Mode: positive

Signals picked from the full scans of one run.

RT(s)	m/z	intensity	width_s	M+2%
1006	493.439	1.7e1	4	-
1006	283.219	1.5e1	5	-
1007	658.614	6.3e1	9	-
1007	637.636	5.6e1	5	-
1007	688.654	5.4e1	10	-
1007	659.607	5.0e1	9	-
1007	551.528	4.9e1	7	-
1007	146.976	3.6e1	3	-
1007	447.891	1.5e1	6	-
1007	471.317	1.5e1	4	-
1007	577.528	5.8e1	6	-
1007	672.620	5.3e1	3	-
1007	702.667	4.3e1	8	-
1007	675.634	3.6e1	16	-
1007	494.457	2.9e1	4	-
1007	525.501	2.8e1	5	-
1007	399.316	2.6e1	4	-
1007	521.478	2.5e1	7	-
1007	742.711	2.3e1	6	-
1008	609.597	6.9e1	11	-
1008	265.958	6.6e1	4	-
1008	574.511	6.4e1	9	-
1008	649.630	4.4e1	7	-
1008	533.465	2.9e1	8	-
1008	634.862	2.7e1	6	-
1008	421.316	2.2e1	4	-
1008	401.940	1.9e1	5	-
1008	102.125	1.5e1	5	-
1008	476.405	1.4e1	4	-
1008	569.574	4.2e1	8	-
1008	626.640	3.1e1	5	-
1008	705.684	3.0e1	8	-
1008	663.445	2.5e1	4	-
1008	738.665	2.1e1	7	-
1008	468.447	1.9e1	9	-
1009	588.537	7.3e1	21	-
1009	666.674	5.8e1	5	-
1009	512.502	5.1e1	4	-
1009	508.468	4.8e1	4	-
1009	537.501	4.5e1	12	-
1009	510.491	4.5e1	5	-
1009	720.694	3.5e1	6	-
1009	696.616	2.4e1	4	-
1009	593.566	7.7e1	14	-
1009	660.622	7.6e1	10	-
1009	642.571	4.8e1	7	-
1009	553.544	4.5e1	4	-
1009	555.562	3.4e1	7	-
1009	500.508	2.7e1	6	-
1009	703.663	2.7e1	5	-
1009	445.319	1.7e1	6	-
1009	505.420	1.7e1	4	-
1010	644.591	7.4e1	10	-
1010	526.519	6.1e1	18	-
1010	406.324	5.8e1	13	-
1010	498.494	3.0e1	6	-
1010	487.357	2.6e1	6	-
1010	683.628	2.3e1	4	-
1010	485.355	1.6e1	7	-
1010	534.490	5.7e1	7	-
1010	496.473	4.3e1	6	-
1010	523.487	3.6e1	20	-
1010	357.254	2.1e1	5	-
1010	769.091	1.8e1	3	-
1011	560.507	6.2e1	7	-
1011	522.485	5.1e1	8	-
1011	537.507	4.5e1	6	-
1011	643.585	4.1e1	7	-
1011	496.481	3.9e1	6	-
1011	716.680	3.6e1	4	-
1011	541.540	2.8e1	8	-
1011	495.466	1.9e1	2	-
1011	491.417	1.8e1	5	-
1011	567.551	5.8e1	10	-
1011	623.612	5.6e1	7	-
1011	730.695	3.2e1	4	-
1011	511.500	3.2e1	23	-
1011	111.018	1.3e1	3	-
1012	157.081	7.7e1	37	-
1012	562.517	7.6e1	12	-
1012	674.637	7.2e1	17	-
1012	633.602	5.8e1	9	-
1012	647.610	5.2e1	13	-
1012	597.589	4.7e1	5	-
1012	586.517	4.4e1	17	-
1012	535.485	3.7e1	8	-
1012	714.675	3.4e1	3	-
1012	663.472	2.9e1	4	-
1012	607.582	7.0e1	6	-
1012	660.633	6.8e1	5	-
1012	672.627	6.1e1	6	-
1012	526.526	6.0e1	7	-
1012	614.549	5.6e1	15	-
1012	635.616	5.6e1	14	-
1012	684.630	4.8e1	9	-
1012	484.476	3.6e1	18	-
1012	103.954	2.0e1	6	-
1013	624.626	7.0e1	12	-
1013	628.566	5.2e1	4	-
1013	673.616	4.6e1	11	-
1013	570.577	3.7e1	5	-
1013	518.458	3.1e1	7	-
1013	685.405	2.7e1	3	-
1013	313.230	2.2e1	4	-
1013	457.322	1.7e1	5	-
1013	554.548	7.9e1	9	-
1013	548.504	7.2e1	28	-
1013	524.498	6.3e1	5	-
1013	510.498	4.9e1	13	-
1013	677.651	3.9e1	10	-
1013	714.662	3.3e1	3	-
1013	492.457	2.8e1	6	-
1014	660.625	7.9e1	7	-
1014	623.618	6.1e1	5	-
1014	591.559	5.9e1	4	-
1014	522.495	5.7e1	11	-
1014	520.478	4.6e1	23	-
1014	734.749	4.3e1	4	-
1014	487.350	3.0e1	4	-
1014	763.533	1.7e1	4	-
1014	644.605	7.0e1	6	-
1014	540.540	6.6e1	8	-
1014	649.621	4.9e1	8	-
1014	670.601	4.5e1	5	-
1014	587.518	3.6e1	5	-
1014	517.409	2.3e1	3	-
1014	447.893	1.7e1	4	-
1014	741.867	1.3e1	4	-
1015	656.595	5.9e1	22	-
1015	664.663	5.8e1	6	-
1015	589.526	5.0e1	23	-
1015	542.111	4.8e1	6	-
1015	700.660	4.1e1	15	-
1015	716.694	3.8e1	5	-
1015	549.503	3.7e1	2	-
1015	703.665	2.9e1	4	-
1015	744.721	2.8e1	5	-
1015	605.567	6.5e1	8	-
1015	579.557	6.1e1	5	-
1015	690.667	5.9e1	10	-
1015	658.617	5.1e1	5	-
1015	666.673	4.6e1	8	-
1015	637.626	4.6e1	4	-
1015	572.511	4.0e1	9	-
1015	627.568	3.5e1	2	-
1015	129.986	3.1e1	12	-
1015	722.724	3.1e1	5	-
1015	693.688	2.5e1	4	-
1015	583.871	1.5e1	8	-
1016	541.117	8.1e1	7	-
1016	574.517	6.1e1	6	-
1016	659.617	5.2e1	7	-
1016	565.537	5.2e1	9	-
1016	657.598	4.8e1	5	-
1016	547.486	3.4e1	11	-
1016	740.683	2.6e1	7	-
1016	421.332	2.4e1	5	-
1016	570.452	1.9e1	5	-
1016	186.148	1.6e1	8	-
1016	573.498	3.8e1	6	-
1016	752.707	2.1e1	3	-
1017	362.923	5.6e1	5	-
1017	668.601	5.4e1	7	-
1017	597.604	4.9e1	5	-
1017	706.699	3.7e1	12	-
1017	486.482	1.8e1	8	-
1017	621.592	7.1e1	4	-
1017	664.652	6.6e1	3	-
1017	537.497	4.6e1	11	-
1017	649.635	4.4e1	3	-
1017	525.504	3.2e1	3	-
1017	671.605	3.2e1	4	-
1017	528.527	3.0e1	4	-
1017	689.673	2.3e1	4	-
1017	729.692	2.3e1	5	-
1017	504.450	1.7e1	5	-
1017	136.017	1.6e1	6	-
1018	600.534	5.3e1	10	-
1018	615.540	5.0e1	6	-
1018	704.682	4.4e1	6	-
1018	645.592	4.4e1	3	-
1018	730.703	3.7e1	5	-
1018	571.593	2.2e1	5	-
1018	727.677	1.7e1	4	-
1018	596.589	7.9e1	6	-
1018	662.644	7.6e1	12	-
1018	524.515	6.9e1	6	-
1018	607.572	6.0e1	4	-
1018	536.512	5.6e1	6	-
1018	634.868	4.2e1	8	-
1018	506.458	4.1e1	7	-
1018	659.605	4.1e1	6	-
1018	498.887	3.6e1	6	-
1018	587.525	3.5e1	3	-
1018	541.547	2.8e1	5	-
1018	401.930	2.4e1	6	-
1018	385.288	1.5e1	6	-
1019	562.525	8.0e1	9	-
1019	157.083	6.1e1	3	-
1019	593.574	6.0e1	9	-
1019	688.663	5.1e1	5	-
1019	643.576	3.9e1	4	-
1019	143.067	2.2e1	6	-
1019	605.892	2.1e1	5	-
1019	870.755	2.1e1	3	-
1019	494.467	2.9e1	4	-
1019	485.354	1.9e1	7	-
1020	211.167	4.4e1	3	-
1020	566.875	4.4e1	7	-
1020	711.655	1.4e1	4	-
1021	374.297	7.8e1	4	-
1021	392.305	5.5e1	3	-
1021	240.229	5.0e1	4	-
1021	601.525	3.4e1	2	-
1021	336.318	2.9e1	3	-
1022	376.312	6.3e1	4	-
1022	686.419	3.5e1	6	-
1022	209.153	2.7e1	3	-
1022	248.159	2.3e1	4	-
1022	575.379	1.9e1	4	-
1022	193.154	5.3e1	5	-
1022	609.484	1.9e1	4	-
1022	736.770	1.8e1	4	-
1023	559.480	3.3e1	6	-
1023	625.519	2.4e1	6	-
1023	560.494	5.4e1	4	-
1023	838.809	3.2e1	3	-
1023	695.703	2.3e1	5	-
1023	673.863	1.8e1	4	-
1024	621.592	7.1e1	2	-
1024	682.619	5.4e1	5	-
1024	551.525	5.1e1	9	-
1024	569.558	4.9e1	4	-
1024	705.700	3.4e1	4	-
1024	447.897	2.1e1	5	-
1024	593.563	8.1e1	6	-
1024	549.512	4.8e1	4	-
1024	498.494	4.6e1	6	-
1024	694.686	4.5e1	5	-
1024	411.346	2.9e1	5	-
1024	468.448	2.9e1	4	-
1024	326.874	2.3e1	7	-
1024	103.954	2.3e1	14	-
1024	537.892	1.9e1	7	-
1025	674.647	8.2e1	9	-
1025	628.561	5.5e1	4	-
1025	520.476	5.3e1	5	-
1025	586.514	5.2e1	4	-
1025	528.539	4.0e1	4	-
1025	691.688	2.9e1	4	-
1025	680.686	5.1e1	6	-
1025	687.639	4.2e1	8	-
1025	742.681	3.5e1	10	-
1025	527.525	2.8e1	7	-
1025	186.140	2.0e1	5	-
1026	265.961	7.5e1	5	-
1026	642.575	6.9e1	7	-
1026	617.561	5.5e1	7	-
1026	583.589	5.1e1	9	-
1026	506.464	4.3e1	9	-
1026	712.646	4.0e1	6	-
1026	509.481	2.7e1	4	-
1026	479.429	1.8e1	5	-
1026	769.738	1.5e1	4	-
1026	784.714	1.4e1	4	-
1026	614.545	7.6e1	6	-
1026	265.954	7.5e1	5	-
1026	498.894	6.2e1	10	-
1026	706.700	5.2e1	7	-
1026	634.858	4.6e1	5	-
1026	569.571	4.5e1	4	-
1026	469.917	4.5e1	11	-
1026	689.664	4.1e1	3	-
1026	744.714	3.6e1	5	-
1026	481.432	1.7e1	6	-
1026	102.086	1.6e1	7	-
1027	563.522	7.0e1	13	-
1027	614.557	6.5e1	6	-
1027	575.514	6.1e1	7	-
1027	643.572	6.0e1	10	-
1027	656.602	6.0e1	7	-
1027	512.498	5.7e1	10	-
1027	572.512	5.2e1	6	-
1027	532.470	5.0e1	8	-
1027	600.543	4.6e1	4	-
1027	714.664	4.3e1	6	-
1027	535.491	4.3e1	6	-
1027	558.479	4.1e1	2	-
1027	146.980	3.9e1	27	-
1027	585.489	3.3e1	5	-
1027	452.393	1.8e1	4	-
1027	574.521	7.2e1	7	-
1027	551.518	6.4e1	6	-
1027	702.680	5.8e1	4	-
1027	704.683	5.6e1	4	-
1027	698.639	4.8e1	22	-
1027	523.495	4.6e1	5	-
1027	679.669	4.1e1	6	-
1027	729.676	2.8e1	4	-
1027	414.258	2.4e1	5	-
1028	666.654	8.0e1	5	-
1028	672.624	7.4e1	13	-
1028	692.691	7.3e1	11	-
1028	688.644	7.1e1	5	-
1028	661.618	6.0e1	6	-
1028	575.526	5.2e1	5	-
1028	440.413	1.6e1	3	-
1028	652.651	8.2e1	10	-
1028	522.486	6.7e1	4	-
1028	716.677	5.0e1	12	-
1028	728.692	4.3e1	4	-
1028	494.461	3.4e1	4	-
1028	575.399	3.0e1	4	-
1028	543.556	1.8e1	6	-
1029	605.565	8.0e1	15	-
1029	591.548	7.8e1	11	-
1029	637.617	7.5e1	9	-
1029	645.594	7.0e1	18	-
1029	597.600	5.8e1	12	-
1029	671.614	5.0e1	3	-
1029	657.589	5.0e1	7	-
1029	809.821	2.0e1	8	-
1029	909.766	1.7e1	8	-
1029	633.595	7.6e1	10	-
1029	540.531	7.5e1	4	-
1029	642.583	7.0e1	25	-
1029	492.441	3.3e1	15	-
1029	557.464	2.8e1	14	-
1030	524.500	7.8e1	5	-
1030	702.652	7.3e1	2	-
1030	510.492	6.7e1	14	-
1030	629.555	6.5e1	15	-
1030	670.613	6.1e1	13	-
1030	586.522	5.5e1	8	-
1030	681.680	5.4e1	4	-
1030	556.569	4.1e1	9	-
1030	542.551	3.5e1	5	-
1030	513.512	3.1e1	4	-
1030	355.280	2.4e1	9	-
1030	483.463	1.5e1	4	-
1030	485.469	1.4e1	4	-
1030	690.674	7.4e1	8	-
1030	686.635	6.9e1	4	-
1030	581.570	6.9e1	13	-
1030	628.568	6.4e1	4	-
1030	553.544	6.1e1	12	-
1030	661.624	6.0e1	3	-
1030	677.643	5.9e1	4	-
1030	589.534	5.8e1	7	-
1030	714.674	4.1e1	3	-
1030	669.585	3.5e1	4	-
1030	521.484	3.4e1	5	-
1030	673.879	2.4e1	8	-
1030	773.787	2.1e1	5	-
1030	796.761	2.0e1	5	-
1030	486.483	1.8e1	5	-
1030	841.795	1.4e1	7	-
1031	522.496	6.6e1	3	-
1031	539.522	6.0e1	22	-
1031	583.578	5.9e1	13	-
1031	556.559	5.1e1	9	-
1031	667.565	4.1e1	4	-
1031	555.556	3.8e1	5	-
1031	731.719	3.0e1	6	-
1031	766.693	2.1e1	5	-
1031	588.531	8.1e1	5	-
1031	700.664	6.8e1	7	-
1031	512.505	6.7e1	10	-
1031	603.545	6.3e1	24	-
1031	615.546	6.3e1	12	-
1031	583.478	2.5e1	7	-
1031	723.633	2.1e1	5	-
1031	450.390	1.7e1	5	-
1032	617.558	7.2e1	5	-
1032	526.521	7.2e1	6	-
1032	546.493	5.7e1	3	-
1032	587.523	5.2e1	4	-
1032	441.290	5.0e1	9	-
1032	611.612	4.9e1	5	-
1032	547.486	4.1e1	4	-
1032	533.470	3.6e1	8	-
1032	673.858	2.6e1	6	-
1032	741.847	2.4e1	8	-
1032	583.881	1.7e1	5	-
1032	666.663	8.0e1	4	-
1032	560.503	7.5e1	35	-
1032	577.532	7.0e1	11	-
1032	659.619	6.2e1	7	-
1032	441.300	5.6e1	5	-
1032	494.456	4.4e1	6	-
1032	528.537	4.0e1	9	-
1032	484.473	4.0e1	8	-
1033	551.513	7.0e1	9	-
1033	728.680	4.8e1	7	-
1033	655.594	4.7e1	7	-
1033	696.628	4.5e1	5	-
1033	440.417	1.6e1	6	-
1034	684.628	6.5e1	19	-
1034	686.657	6.4e1	7	-
1034	569.569	5.6e1	3	-
